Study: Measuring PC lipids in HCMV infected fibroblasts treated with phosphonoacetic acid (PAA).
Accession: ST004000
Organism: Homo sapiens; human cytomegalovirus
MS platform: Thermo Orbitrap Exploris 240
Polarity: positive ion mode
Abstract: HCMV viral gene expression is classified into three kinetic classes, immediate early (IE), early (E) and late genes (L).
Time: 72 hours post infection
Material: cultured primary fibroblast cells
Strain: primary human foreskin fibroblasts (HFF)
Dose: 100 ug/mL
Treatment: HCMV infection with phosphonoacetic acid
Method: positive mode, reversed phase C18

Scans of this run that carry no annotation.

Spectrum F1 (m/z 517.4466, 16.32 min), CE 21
top, over 60%:
128.1070
high, 25 to 60%:
216.0755
mid, 5 to 25%:
144.9573,152.8749,270.2452

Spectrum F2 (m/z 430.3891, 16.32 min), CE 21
top, over 60%:
158.9640
mid, 5 to 25%:
60.0809,64.9775,311.2951,346.7235,430.3893
low, up to 5%:
133.9998,293.8298,294.9398,324.9236,357.9532

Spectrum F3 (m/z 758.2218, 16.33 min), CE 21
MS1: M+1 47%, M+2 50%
top, over 60%:
758.2217
high, 25 to 60%:
299.0615
mid, 5 to 25%:
149.0450,221.0843,281.0509,341.0181,355.0701,359.0284,415.0367,429.0884,503.1071
low, up to 5%:
225.0419,239.0954,301.2610

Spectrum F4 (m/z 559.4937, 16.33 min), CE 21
top, over 60%:
202.0656,517.4467
high, 25 to 60%:
83.0121,87.1233,102.0358,175.0248,225.8708,253.8743,398.8092

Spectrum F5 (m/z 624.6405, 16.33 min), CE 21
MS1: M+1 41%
top, over 60%:
88.1119
mid, 5 to 25%:
99.9698,129.1232,153.0038,208.9763,297.0160,326.1408,407.3403,482.9427,500.0800,513.2548,533.9687,552.9589,566.5715

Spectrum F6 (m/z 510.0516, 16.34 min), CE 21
top, over 60%:
64.0811,103.9254,116.0008,234.0211,235.7758,417.1428,491.4306

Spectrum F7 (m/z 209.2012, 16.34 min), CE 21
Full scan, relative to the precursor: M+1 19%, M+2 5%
top, over 60%:
209.2010
low, up to 5%:
149.0233,167.0339

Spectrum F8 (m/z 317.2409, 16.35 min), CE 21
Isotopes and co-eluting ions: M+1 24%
top, over 60%:
102.1277
mid, 5 to 25%:
107.9722,113.8641,119.0588,184.0134,238.1992,248.2828

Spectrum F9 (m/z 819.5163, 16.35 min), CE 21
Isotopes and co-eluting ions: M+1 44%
top, over 60%:
143.8112,156.1745,237.8896,309.1074,423.9798,492.9284,619.8888

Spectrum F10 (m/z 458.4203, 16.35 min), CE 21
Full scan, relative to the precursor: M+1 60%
top, over 60%:
72.9696,88.1121,155.1172
high, 25 to 60%:
176.8465,197.9572,229.9360

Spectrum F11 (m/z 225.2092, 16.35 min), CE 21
top, over 60%:
100.1120,102.1277
mid, 5 to 25%:
57.0889,88.1120

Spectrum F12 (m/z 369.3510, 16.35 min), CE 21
top, over 60%:
369.3517
mid, 5 to 25%:
60.1204,64.1422,70.6040,81.2344,94.1234,123.4927,138.2770
